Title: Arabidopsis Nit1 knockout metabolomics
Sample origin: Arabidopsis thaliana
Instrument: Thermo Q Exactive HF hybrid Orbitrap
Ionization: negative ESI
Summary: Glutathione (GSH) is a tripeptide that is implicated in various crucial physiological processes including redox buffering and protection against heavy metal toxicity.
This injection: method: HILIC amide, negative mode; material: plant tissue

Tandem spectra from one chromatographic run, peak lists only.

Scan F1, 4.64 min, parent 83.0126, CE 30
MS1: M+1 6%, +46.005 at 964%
55.0176 65
71.0125 4
83.0126 100

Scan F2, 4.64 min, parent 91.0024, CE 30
61.9700 100

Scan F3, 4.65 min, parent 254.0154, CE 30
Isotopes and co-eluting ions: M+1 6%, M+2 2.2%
61.9871 100

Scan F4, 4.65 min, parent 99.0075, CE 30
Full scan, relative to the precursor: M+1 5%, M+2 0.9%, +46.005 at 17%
53.0021 4
71.0126 100
99.0076 10

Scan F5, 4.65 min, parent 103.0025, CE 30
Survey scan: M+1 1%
59.0125 100
103.0025 6

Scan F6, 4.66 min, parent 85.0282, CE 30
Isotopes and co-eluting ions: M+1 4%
55.0176 100
57.0333 54
64.9532 6
85.0284 31

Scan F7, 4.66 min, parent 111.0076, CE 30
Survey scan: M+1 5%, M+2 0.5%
55.0176 31
83.0126 100
111.0077 21

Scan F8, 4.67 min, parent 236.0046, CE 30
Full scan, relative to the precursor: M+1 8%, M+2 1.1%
61.9871 100
142.9977 10

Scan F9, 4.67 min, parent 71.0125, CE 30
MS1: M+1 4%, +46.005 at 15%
53.0019 10
68.9969 5
71.0126 100

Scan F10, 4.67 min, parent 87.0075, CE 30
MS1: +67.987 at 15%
53.8941 2
59.0125 5
72.9916 10
87.0075 100

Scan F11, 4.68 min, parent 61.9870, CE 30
61.9870 100

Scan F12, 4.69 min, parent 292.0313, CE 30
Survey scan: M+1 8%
72.9918 100
100.0029 65

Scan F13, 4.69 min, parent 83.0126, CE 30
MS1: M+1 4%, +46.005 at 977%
55.0176 77
71.0125 4
83.0126 100

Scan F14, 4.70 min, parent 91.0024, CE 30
57.7874 100

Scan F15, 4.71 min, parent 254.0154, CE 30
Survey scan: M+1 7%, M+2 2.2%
61.9870 100

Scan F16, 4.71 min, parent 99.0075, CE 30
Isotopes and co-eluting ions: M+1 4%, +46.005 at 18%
53.0020 5
71.0126 100
99.0075 10

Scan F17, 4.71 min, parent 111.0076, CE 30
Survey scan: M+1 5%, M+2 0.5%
55.0176 34
71.0126 2
83.0126 100
111.0076 20

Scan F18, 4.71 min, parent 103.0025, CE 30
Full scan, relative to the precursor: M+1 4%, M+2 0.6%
59.0125 100
103.0024 7

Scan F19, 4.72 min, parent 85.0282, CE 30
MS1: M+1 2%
55.0175 100
57.0332 67
70.1739 9
74.1980 10
77.4631 10
85.0280 44

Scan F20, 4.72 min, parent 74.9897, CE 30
60.9741 2
72.9741 2
74.9897 100

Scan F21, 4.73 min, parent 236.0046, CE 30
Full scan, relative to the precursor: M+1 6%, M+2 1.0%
61.9870 100
142.9976 11

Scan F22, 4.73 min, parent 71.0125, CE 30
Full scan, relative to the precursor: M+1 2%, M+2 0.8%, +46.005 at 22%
53.0020 12
68.9969 4
71.0126 100

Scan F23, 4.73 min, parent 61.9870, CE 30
61.9870 100

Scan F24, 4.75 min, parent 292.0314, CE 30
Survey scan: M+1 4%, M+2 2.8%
72.9918 100
100.0028 70

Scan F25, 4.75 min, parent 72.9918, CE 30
60.9741 5
72.9918 100

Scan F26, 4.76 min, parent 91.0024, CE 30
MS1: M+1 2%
50.6574 92
53.6817 97
67.0013 100
70.5273 85
82.3157 88
84.0004 82

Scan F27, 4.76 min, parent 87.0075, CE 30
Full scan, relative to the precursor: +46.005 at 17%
50.8499 4
69.6577 3
72.9918 5
73.7818 3
76.6957 3
87.0076 100

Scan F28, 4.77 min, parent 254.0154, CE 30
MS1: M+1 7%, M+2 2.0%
61.9871 100

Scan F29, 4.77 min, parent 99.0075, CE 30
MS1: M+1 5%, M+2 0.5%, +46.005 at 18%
53.0021 4
68.9970 3
71.0125 100
99.0077 8

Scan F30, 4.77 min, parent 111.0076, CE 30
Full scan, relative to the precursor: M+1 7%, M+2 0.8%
55.0176 29
83.0126 100
111.0077 19

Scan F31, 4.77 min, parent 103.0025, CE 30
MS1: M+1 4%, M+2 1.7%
59.0125 100
103.0027 7

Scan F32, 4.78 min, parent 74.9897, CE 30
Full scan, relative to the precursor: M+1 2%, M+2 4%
60.9740 2
72.9741 2
74.9897 100

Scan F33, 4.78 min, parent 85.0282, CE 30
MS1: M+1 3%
55.0176 100
56.8603 9
57.0334 55
58.6144 9
85.0283 51

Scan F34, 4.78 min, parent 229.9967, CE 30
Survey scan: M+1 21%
71.0127 5
74.9897 100
99.0075 5
114.9913 3
119.0341 3
195.0326 10

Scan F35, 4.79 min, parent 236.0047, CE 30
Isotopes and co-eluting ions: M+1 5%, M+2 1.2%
61.9870 100
142.9977 10

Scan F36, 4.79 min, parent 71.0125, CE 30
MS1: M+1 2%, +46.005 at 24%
53.0019 12
68.9969 4
71.0125 100

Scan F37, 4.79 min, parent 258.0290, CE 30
61.9871 100

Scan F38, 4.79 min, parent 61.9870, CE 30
61.9870 100

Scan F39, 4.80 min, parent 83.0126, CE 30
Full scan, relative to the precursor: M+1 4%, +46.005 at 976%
52.5263 4
55.0176 68
61.2923 4
65.5133 4
67.0496 4
76.7612 4
83.0126 100

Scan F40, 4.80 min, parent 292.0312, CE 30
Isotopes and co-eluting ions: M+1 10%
72.9918 100
100.0029 64

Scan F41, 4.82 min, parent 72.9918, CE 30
50.1132 2
55.9564 2
72.9918 100

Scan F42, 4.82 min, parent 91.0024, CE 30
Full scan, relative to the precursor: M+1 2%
53.9764 100
55.9881 93
58.4936 96

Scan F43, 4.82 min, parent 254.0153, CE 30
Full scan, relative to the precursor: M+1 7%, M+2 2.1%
61.9870 100

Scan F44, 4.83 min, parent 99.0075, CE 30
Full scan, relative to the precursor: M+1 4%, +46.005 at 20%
53.0019 2
71.0126 100
99.0077 7

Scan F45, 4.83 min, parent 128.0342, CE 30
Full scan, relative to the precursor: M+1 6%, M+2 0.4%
82.0285 1
128.0343 100

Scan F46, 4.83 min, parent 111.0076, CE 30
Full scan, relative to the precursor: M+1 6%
55.0176 31
83.0126 100
111.0076 18

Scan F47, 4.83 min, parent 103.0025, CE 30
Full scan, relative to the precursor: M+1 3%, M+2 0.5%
59.0125 100
103.0023 4

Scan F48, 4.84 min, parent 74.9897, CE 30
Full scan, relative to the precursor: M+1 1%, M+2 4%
60.9742 3
72.9741 1
74.9897 100

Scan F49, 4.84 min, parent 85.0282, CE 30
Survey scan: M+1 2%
55.0176 100
55.4521 7
57.0333 33
60.7091 7
85.0283 18

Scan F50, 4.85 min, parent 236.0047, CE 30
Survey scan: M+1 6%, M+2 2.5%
61.9870 100
142.9977 11

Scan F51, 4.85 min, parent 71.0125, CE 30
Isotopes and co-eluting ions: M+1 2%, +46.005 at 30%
53.0019 12
68.9968 4
71.0126 100

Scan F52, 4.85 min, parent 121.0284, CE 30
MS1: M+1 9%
62.9121 3
105.1845 4
121.0285 100

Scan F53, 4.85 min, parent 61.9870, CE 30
61.9870 100

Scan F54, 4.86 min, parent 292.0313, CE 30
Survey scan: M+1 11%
72.9918 100
100.0028 77

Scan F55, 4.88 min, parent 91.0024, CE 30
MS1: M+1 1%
56.1350 100
63.4735 97

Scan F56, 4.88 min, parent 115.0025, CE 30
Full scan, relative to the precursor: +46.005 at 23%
59.0125 14
71.0126 100
87.0076 27

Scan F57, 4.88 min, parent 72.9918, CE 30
59.1122 3
72.9918 100

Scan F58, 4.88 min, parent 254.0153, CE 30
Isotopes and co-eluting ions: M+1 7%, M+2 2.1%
61.9870 100

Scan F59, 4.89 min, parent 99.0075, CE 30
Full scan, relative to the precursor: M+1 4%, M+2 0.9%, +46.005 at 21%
53.0020 5
71.0125 100
99.0077 10

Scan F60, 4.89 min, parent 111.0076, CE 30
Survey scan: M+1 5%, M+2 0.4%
55.0176 26
83.0126 100
111.0077 18

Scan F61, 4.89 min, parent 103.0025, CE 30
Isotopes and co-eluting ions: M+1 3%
59.0125 100
103.0026 6

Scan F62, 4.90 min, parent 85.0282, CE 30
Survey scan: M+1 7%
55.0176 100
57.0332 64
71.8353 14
85.0282 25

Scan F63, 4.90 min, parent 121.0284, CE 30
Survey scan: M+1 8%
88.1780 3
109.5671 3
121.0285 100

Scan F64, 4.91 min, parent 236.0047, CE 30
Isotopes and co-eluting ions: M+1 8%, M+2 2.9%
61.9870 100
121.0283 2
142.9976 11

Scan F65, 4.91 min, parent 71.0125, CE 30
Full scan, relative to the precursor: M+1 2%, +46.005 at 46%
53.0019 11
68.9969 4
71.0126 100

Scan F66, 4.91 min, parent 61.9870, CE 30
61.9870 100

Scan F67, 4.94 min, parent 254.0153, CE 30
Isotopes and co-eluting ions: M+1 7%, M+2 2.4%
61.9870 100

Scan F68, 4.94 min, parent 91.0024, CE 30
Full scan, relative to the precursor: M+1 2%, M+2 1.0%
54.7080 85
61.1467 80
69.4122 85
80.3650 95
81.9614 100

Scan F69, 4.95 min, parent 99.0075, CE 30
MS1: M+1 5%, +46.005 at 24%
53.0021 5
68.9969 2
71.0125 100
99.0077 11

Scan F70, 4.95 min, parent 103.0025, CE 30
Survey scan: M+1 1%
59.0125 100
103.0024 6

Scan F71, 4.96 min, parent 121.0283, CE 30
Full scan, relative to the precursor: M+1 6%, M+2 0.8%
85.2439 4
92.4015 4
121.0284 100

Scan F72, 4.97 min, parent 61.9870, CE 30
61.9870 100

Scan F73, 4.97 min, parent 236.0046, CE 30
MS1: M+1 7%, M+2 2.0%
61.9870 100
142.9976 10

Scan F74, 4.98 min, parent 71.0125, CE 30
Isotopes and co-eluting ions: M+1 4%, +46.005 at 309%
53.0019 11
68.9969 4
71.0125 100

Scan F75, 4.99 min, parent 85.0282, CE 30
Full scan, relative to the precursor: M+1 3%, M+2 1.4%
55.0177 100
57.0333 32
78.0428 21
85.0283 30

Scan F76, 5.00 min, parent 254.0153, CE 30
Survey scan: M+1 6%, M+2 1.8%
61.9870 100

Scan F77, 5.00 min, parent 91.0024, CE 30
67.0116 100

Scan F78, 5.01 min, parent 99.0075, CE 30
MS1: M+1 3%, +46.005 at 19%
53.0021 3
71.0125 100
99.0075 9

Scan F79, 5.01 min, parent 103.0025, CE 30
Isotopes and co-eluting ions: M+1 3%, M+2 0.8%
59.0125 100
103.0025 6

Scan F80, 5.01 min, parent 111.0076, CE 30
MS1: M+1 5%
55.0176 25
83.0126 100
111.0077 19

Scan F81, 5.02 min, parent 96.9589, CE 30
78.9577 2
79.9562 5
96.9589 100

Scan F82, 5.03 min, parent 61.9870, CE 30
61.9870 100

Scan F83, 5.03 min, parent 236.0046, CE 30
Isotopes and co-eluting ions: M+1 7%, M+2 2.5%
61.9870 100
142.9976 10

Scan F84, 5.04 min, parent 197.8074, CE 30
160.8413 37
162.8383 97
197.8074 100

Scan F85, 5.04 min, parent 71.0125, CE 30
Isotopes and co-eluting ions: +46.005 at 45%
53.0019 11
68.9968 4
71.0125 100

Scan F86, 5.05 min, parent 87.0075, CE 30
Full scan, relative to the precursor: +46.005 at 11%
59.0126 5
72.9918 6
74.6585 3
87.0075 100

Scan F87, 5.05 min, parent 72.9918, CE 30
57.7039 4
72.9918 100

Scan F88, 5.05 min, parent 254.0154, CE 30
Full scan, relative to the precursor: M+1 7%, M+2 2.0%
61.9870 100

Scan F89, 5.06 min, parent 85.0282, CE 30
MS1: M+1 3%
55.0175 100
55.2590 19
57.0332 42
77.7219 17
85.0282 22

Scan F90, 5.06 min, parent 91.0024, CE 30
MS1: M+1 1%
74.5347 100

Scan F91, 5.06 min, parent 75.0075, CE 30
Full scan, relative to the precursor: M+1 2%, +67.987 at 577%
60.6892 7
69.7172 8
75.0076 100
